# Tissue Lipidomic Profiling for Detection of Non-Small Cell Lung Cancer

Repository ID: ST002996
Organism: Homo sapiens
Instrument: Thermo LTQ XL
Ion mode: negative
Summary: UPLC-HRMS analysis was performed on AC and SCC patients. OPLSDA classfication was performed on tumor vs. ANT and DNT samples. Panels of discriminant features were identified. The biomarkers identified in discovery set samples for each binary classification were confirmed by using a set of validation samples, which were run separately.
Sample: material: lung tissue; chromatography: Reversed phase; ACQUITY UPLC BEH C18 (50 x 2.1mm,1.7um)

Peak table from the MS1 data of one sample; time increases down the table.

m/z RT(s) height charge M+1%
262.0735 550 5.1e4 - -
230.0467 550 4.7e4 - -
149.0457 550 4.5e4 - -
289.0726 553 1.2e5 - -
873.6712 553 9.7e4 1 55
872.5654 553 7.6e4 - -
199.0253 553 5.3e4 - -
219.0669 553 5.3e4 - -
115.0288 553 5.2e4 - -
369.1210 553 4.7e4 - -
163.0139 554 7.7e4 - -
249.9779 556 6.5e4 - -
200.0822 556 5.1e4 - -
872.4992 556 4.3e4 - -
801.5659 557 5.4e4 - -
251.0573 557 4.8e4 - -
224.0461 557 4.8e4 - -
290.0689 558 4.1e5 1 12
648.9146 558 5.5e4 - -
172.0143 558 4.5e4 - -
841.6150 561 2.6e5 - -
171.0554 561 5.3e4 - -
814.5981 563 1.2e5 - -
866.6294 563 9.0e4 1 53
148.0141 563 5.3e4 - -
829.5803 563 4.5e4 - -
840.6131 564 5.1e5 - -
169.0398 564 4.6e4 - -
262.0734 564 4.4e4 - -
842.6211 565 8.0e4 - -
816.6131 566 3.1e5 1 42
117.0190 566 7.2e4 - -
210.0414 566 6.9e4 - -
234.0780 566 5.1e4 - -
274.0735 566 5.0e4 - -
141.0447 566 4.7e4 - -
299.9191 568 8.5e4 - -
547.1465 568 4.6e4 - -
746.5137 570 5.5e4 - -
150.0662 570 4.3e4 - -
191.0564 570 4.2e4 - -
674.5137 571 3.9e5 1 42
792.5526 571 3.7e5 1 53
297.2435 571 6.2e4 - -
175.0504 572 6.3e4 - -
146.0712 572 5.2e4 - -
160.9983 572 4.4e4 - -
844.6074 573 7.7e4 - -
145.0859 573 5.1e4 - -
176.9612 573 4.4e4 - -
142.0498 574 7.5e4 - -
200.0568 574 4.4e4 - -
114.9884 575 5.8e4 - -
586.5331 575 5.2e4 - -
581.5267 578 7.4e4 - -
958.6396 578 4.5e4 - -
369.1211 579 4.8e4 - -
882.6134 580 4.5e5 1 51
768.5170 580 1.1e5 - -
118.0285 580 7.2e4 - -
172.0143 580 4.8e4 - -
177.0401 580 4.3e4 - -
206.0713 580 4.3e4 - -
1042.6463 581 4.5e5 1 59
244.0673 581 2.4e5 - -
818.5329 581 2.4e5 1 48
117.0194 581 8.0e4 - -
192.0306 581 6.7e4 - -
149.0233 581 5.8e4 - -
574.4783 581 5.5e4 - -
864.5364 581 5.4e4 - -
151.0389 581 5.2e4 - -
281.1047 581 4.3e4 - -
676.5165 583 5.7e4 - -
238.0730 584 5.9e4 - -
775.9526 586 2.4e5 2 85
730.5395 586 2.1e5 1 41
367.2644 586 1.1e5 1 36
769.5202 586 6.4e4 - -
1095.6743 586 5.4e4 - -
117.0445 586 5.3e4 - -
777.4580 586 5.2e4 - -
178.0612 586 4.6e4 - -
666.0604 586 4.6e4 - -
666.5295 587 9.8e4 - -
598.5423 588 1.2e5 1 40
311.1689 588 4.8e4 - -
772.5506 589 2.3e5 - -
221.1541 589 5.2e4 - -
161.0710 589 4.7e4 - -
1068.6622 590 1.1e5 1 54
126.0184 590 5.6e4 - -
423.3273 590 5.4e4 - -
130.0497 591 6.0e4 - -
257.8419 591 5.1e4 - -
234.0416 593 5.1e4 - -
773.5565 594 9.5e4 - -
154.0135 594 4.8e4 - -
469.0213 595 2.2e5 1 17
763.4468 595 1.1e5 - -
112.9810 595 9.5e4 - -
681.5131 597 7.5e4 - -
171.0554 597 5.9e4 - -
224.0460 597 4.8e4 - -
531.1738 598 2.1e5 1 27
171.1017 598 5.9e4 - -
146.9648 599 7.0e4 - -
473.2828 599 6.7e4 - -
226.9780 599 5.6e4 - -
762.9449 600 1.3e5 1 44
122.0428 600 4.8e4 - -
211.0255 600 4.6e4 - -
530.1777 602 6.3e4 - -
173.0711 602 4.9e4 - -
904.6205 604 5.6e4 - -
754.5665 605 1.0e5 - -
144.0654 605 5.8e4 - -
729.5588 605 5.6e4 - -
875.5846 606 6.8e4 - -
348.9576 607 6.1e4 - -
136.8618 607 5.6e4 - -
728.5532 609 2.3e5 - -
117.0192 609 7.3e4 - -
125.0344 609 5.6e4 - -
648.9145 609 5.5e4 - -
221.0575 609 5.2e4 - -
874.5800 611 1.1e5 - -
909.6291 611 5.4e4 - -
564.5356 612 8.4e4 1 52
871.6174 612 7.6e4 1 42
650.5559 612 4.4e4 - -
262.0734 613 4.9e4 - -
331.0662 613 4.5e4 - -
764.5594 614 1.2e5 1 49
908.6244 614 1.1e5 - -
153.0294 614 5.8e4 - -
743.6079 614 5.1e4 - -
273.0608 614 4.4e4 - -
199.0253 614 4.4e4 - -
692.4486 615 1.1e5 1 41
806.6358 615 5.0e4 - -
215.0568 616 7.0e4 - -
681.5390 616 6.9e4 - -
208.0258 616 5.3e4 - -
165.0296 616 4.4e4 - -
117.0193 618 8.0e4 - -
832.5266 618 4.8e4 - -
179.0453 618 4.6e4 - -
308.0404 618 4.6e4 - -
201.1126 618 4.6e4 - -
248.0287 618 4.4e4 - -
649.5533 619 1.0e5 - -
772.5875 619 8.1e4 - -
311.1156 619 5.9e4 - -
200.0569 619 5.0e4 - -
901.5983 620 1.4e5 - -
172.0143 620 4.4e4 - -
178.0613 620 4.3e4 - -
301.0176 620 4.3e4 - -
177.0403 620 4.3e4 - -
275.0402 622 8.0e4 - -
856.6101 622 7.6e4 - -
849.5979 622 7.5e4 - -
219.0410 622 7.4e4 - -
200.0822 622 5.6e4 - -
976.6506 622 5.3e4 - -
900.5956 623 2.1e5 - -
822.5799 623 8.8e4 1 79
924.6522 625 5.3e4 - -
232.0623 625 4.4e4 - -
830.6487 626 5.3e5 - -
227.0569 626 6.7e4 - -
148.0141 626 5.0e4 - -
788.5777 627 4.5e4 - -
705.5490 628 2.7e5 1 28
626.5289 628 1.2e5 - -
652.5449 628 9.8e4 - -
126.0184 628 5.3e4 - -
831.6514 629 1.6e5 - -
923.6489 629 1.1e5 - -
795.6398 629 6.8e4 1 75
811.5327 629 4.6e4 - -
653.5480 630 2.9e5 1 38
191.1070 630 9.5e4 - -
218.0465 630 5.0e4 - -
376.9525 630 4.5e4 - -
1014.7119 632 5.5e4 - -
730.5618 633 4.2e5 1 49
662.5738 633 4.1e5 1 52
176.9612 634 4.9e4 - -
125.0344 635 6.4e4 - -
858.6241 636 3.9e5 1 51
679.5637 636 1.9e5 1 38
729.5633 636 5.6e4 - -
210.8834 636 4.6e4 - -
688.5894 640 4.1e5 1 57
122.0428 640 4.9e4 - -
756.5769 641 4.4e5 1 52
705.5797 642 1.6e5 1 48
780.5677 646 5.7e4 - -
